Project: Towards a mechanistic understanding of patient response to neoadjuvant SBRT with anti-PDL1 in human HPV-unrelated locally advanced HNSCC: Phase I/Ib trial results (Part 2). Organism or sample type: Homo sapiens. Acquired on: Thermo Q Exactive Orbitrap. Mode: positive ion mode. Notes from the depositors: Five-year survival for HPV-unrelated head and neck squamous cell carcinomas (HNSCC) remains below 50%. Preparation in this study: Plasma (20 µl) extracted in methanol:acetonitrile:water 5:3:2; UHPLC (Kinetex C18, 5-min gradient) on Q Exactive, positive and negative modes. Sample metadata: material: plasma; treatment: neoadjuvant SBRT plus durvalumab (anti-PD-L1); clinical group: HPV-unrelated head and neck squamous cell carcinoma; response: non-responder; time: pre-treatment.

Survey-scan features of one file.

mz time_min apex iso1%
165.031 1.73 1.0e5 -
143.118 1.73 9.9e4 -
136.112 1.73 8.2e4 -
208.191 1.73 5.5e4 -
70.492 1.73 4.4e4 -
169.097 1.73 4.3e4 -
170.060 1.73 3.8e5 -
203.620 1.73 3.0e5 -
146.118 1.73 2.7e5 -
130.065 1.73 2.7e5 -
308.019 1.73 2.4e5 -
302.175 1.73 2.2e5 -
143.072 1.73 1.9e5 -
356.097 1.73 1.7e5 -
262.038 1.73 1.5e5 -
166.991 1.73 9.1e4 -
168.999 1.73 8.2e4 -
301.140 1.73 7.4e4 -
79.498 1.73 7.3e4 -
97.514 1.73 6.5e4 -
121.028 1.73 5.5e4 -
94.065 1.73 4.5e4 -
156.102 1.74 3.0e5 -
312.165 1.74 2.8e5 -
608.312 1.74 2.8e5 -
112.076 1.74 8.2e4 -
196.993 1.74 5.2e4 -
158.118 1.74 3.8e5 -
342.212 1.74 3.6e5 -
311.133 1.74 3.0e5 -
622.291 1.74 2.4e5 -
237.087 1.74 2.0e5 -
89.060 1.74 1.7e5 -
213.159 1.74 1.5e5 -
98.961 1.74 1.5e5 -
150.996 1.74 1.5e5 -
217.107 1.74 1.5e5 -
123.040 1.74 1.4e5 -
169.133 1.74 1.2e5 -
125.972 1.74 1.2e5 -
110.060 1.74 1.2e5 -
188.978 1.74 1.2e5 -
169.122 1.74 1.1e5 -
178.949 1.74 1.0e5 -
69.045 1.74 9.8e4 -
151.112 1.74 8.0e4 -
149.988 1.74 7.8e4 -
115.075 1.74 5.8e4 -
142.984 1.74 5.6e4 -
138.091 1.74 5.6e4 -
123.080 1.74 4.4e4 -
119.014 1.74 4.3e4 -
211.057 1.75 2.6e5 -
242.034 1.75 2.1e5 -
143.981 1.75 2.0e5 -
167.107 1.75 1.4e5 -
143.107 1.75 1.1e5 -
103.039 1.75 1.1e5 -
224.011 1.75 1.0e5 -
164.136 1.75 9.3e4 -
182.022 1.75 9.0e4 -
397.072 1.75 7.5e4 -
153.091 1.75 7.2e4 -
190.050 1.75 7.1e4 -
207.017 1.75 7.1e4 -
219.976 1.75 7.0e4 -
125.096 1.75 5.9e4 -
127.075 1.75 5.6e4 -
224.988 1.75 5.5e4 -
192.022 1.75 5.2e4 -
133.530 1.75 5.0e4 -
117.091 1.75 4.4e4 -
83.085 1.75 4.2e4 -
355.160 1.75 2.3e5 -
385.206 1.75 1.9e5 -
130.159 1.75 1.5e5 -
197.128 1.76 3.3e5 -
664.158 1.76 2.1e5 -
663.958 1.77 3.4e5 -
241.203 1.77 3.4e5 -
190.089 1.77 2.6e5 -
829.821 1.77 2.5e5 -
534.311 1.77 2.4e5 -
94.045 1.77 2.3e5 -
737.842 1.77 2.1e5 -
85.078 1.77 1.8e5 -
737.954 1.77 1.7e5 -
504.264 1.77 1.5e5 -
175.096 1.77 1.5e5 -
287.100 1.77 3.1e5 -
195.088 1.77 2.6e5 -
130.050 1.77 2.3e5 -
566.427 1.78 1.7e5 -
171.138 1.78 2.0e5 -
803.337 1.78 1.9e5 -
959.494 1.79 2.6e5 -
966.497 1.79 2.2e5 -
185.165 1.79 1.8e5 -
965.602 1.79 1.3e5 -
937.156 1.79 1.3e5 -
